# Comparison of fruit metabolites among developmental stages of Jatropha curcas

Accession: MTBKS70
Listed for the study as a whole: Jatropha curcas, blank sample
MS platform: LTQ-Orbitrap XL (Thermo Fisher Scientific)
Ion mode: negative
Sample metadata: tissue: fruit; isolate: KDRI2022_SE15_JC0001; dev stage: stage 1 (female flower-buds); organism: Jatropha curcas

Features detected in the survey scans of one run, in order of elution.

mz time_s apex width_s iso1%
686.156 1040 1.5e5 8 -
1225.270 1040 1.4e5 7 40
741.187 1041 1.1e6 11 37
1151.068 1041 4.9e5 17 -
1061.219 1041 2.6e5 8 49
285.061 1043 7.9e5 10 11
586.051 1043 3.8e5 8 54
541.054 1043 1.9e5 8 77
813.172 1043 1.9e5 10 35
1313.121 1043 1.7e5 52 61
598.184 1043 1.4e5 15 -
613.176 1045 9.0e5 8 28
378.076 1045 5.2e5 8 10
615.156 1045 1.5e5 7 -
289.071 1045 1.4e5 12 -
907.229 1046 1.2e6 7 44
209.045 1046 1.2e6 8 10
938.226 1046 5.6e5 7 98
613.111 1046 5.2e5 10 34
1299.819 1046 4.9e5 7 55
1155.275 1046 4.8e5 7 66
926.243 1046 4.3e5 10 58
695.161 1046 4.2e5 10 69
667.143 1046 4.1e5 10 52
678.196 1046 4.0e5 8 26
239.056 1046 3.5e5 8 -
797.103 1046 3.4e5 10 29
282.062 1046 3.1e5 8 -
1345.323 1046 2.1e5 8 67
425.087 1046 2.0e5 10 -
823.709 1046 1.9e5 10 90
365.064 1046 1.5e5 10 -
656.558 1048 1.4e5 30 -
706.577 1050 3.3e5 8 56
1277.729 1050 2.2e5 10 93
627.566 1051 8.6e5 20 65
373.113 1051 3.2e5 7 -
327.108 1051 2.9e5 8 -
1011.756 1051 2.2e5 8 77
1053.287 1051 1.7e5 8 68
797.140 1053 4.1e5 8 32
627.155 1053 3.4e5 13 28
989.666 1053 2.7e5 7 91
753.166 1053 1.8e5 7 -
337.113 1053 1.4e5 8 -
980.661 1053 1.4e5 7 -
495.077 1055 9.0e5 17 20
1072.300 1055 7.5e5 10 64
759.168 1055 7.4e5 8 36
643.150 1055 6.6e5 7 30
415.137 1055 5.4e5 8 -
621.072 1055 4.8e5 12 32
943.160 1055 4.6e5 10 51
728.269 1055 4.3e5 10 36
1447.391 1055 3.6e5 7 79
599.129 1055 3.3e5 8 26
379.160 1055 2.2e5 10 -
1103.359 1055 2.2e5 7 52
341.087 1055 1.9e5 10 -
417.134 1055 1.6e5 8 -
395.072 1055 1.5e5 7 -
1244.307 1056 3.5e5 7 73
1047.333 1058 7.1e5 8 45
556.085 1058 5.5e5 8 26
703.302 1058 4.7e5 10 32
1041.225 1058 4.5e5 8 52
869.218 1058 3.7e5 8 52
881.192 1058 3.4e5 10 44
791.093 1058 2.6e5 13 32
740.078 1058 2.4e5 8 45
395.191 1059 1.1e6 8 15
647.276 1059 1.0e6 8 27
412.088 1059 4.8e5 8 18
1145.115 1059 4.0e5 8 54
672.243 1059 3.0e5 8 31
1133.303 1059 3.0e5 10 61
807.218 1059 2.7e5 7 -
233.103 1059 2.6e5 8 -
673.327 1059 1.8e5 7 -
204.030 1059 1.5e5 12 -
581.150 1061 7.4e5 10 27
463.087 1061 7.1e5 8 19
1107.079 1061 4.5e5 14 42
387.129 1061 3.0e5 7 -
664.151 1061 2.8e5 8 23
299.077 1061 2.8e5 8 -
401.108 1061 2.0e5 7 -
475.145 1061 1.5e5 10 -
787.228 1061 1.5e5 7 -
659.145 1063 6.0e5 7 29
467.176 1063 2.3e5 8 -
457.171 1063 1.5e5 7 -
587.139 1063 1.4e5 9 -
584.107 1064 7.3e5 7 24
576.126 1064 6.1e5 12 67
654.041 1064 4.9e5 14 74
1153.259 1064 3.9e5 10 76
656.057 1064 1.8e5 24 -
492.144 1064 1.7e5 10 30
523.202 1064 1.7e5 12 -
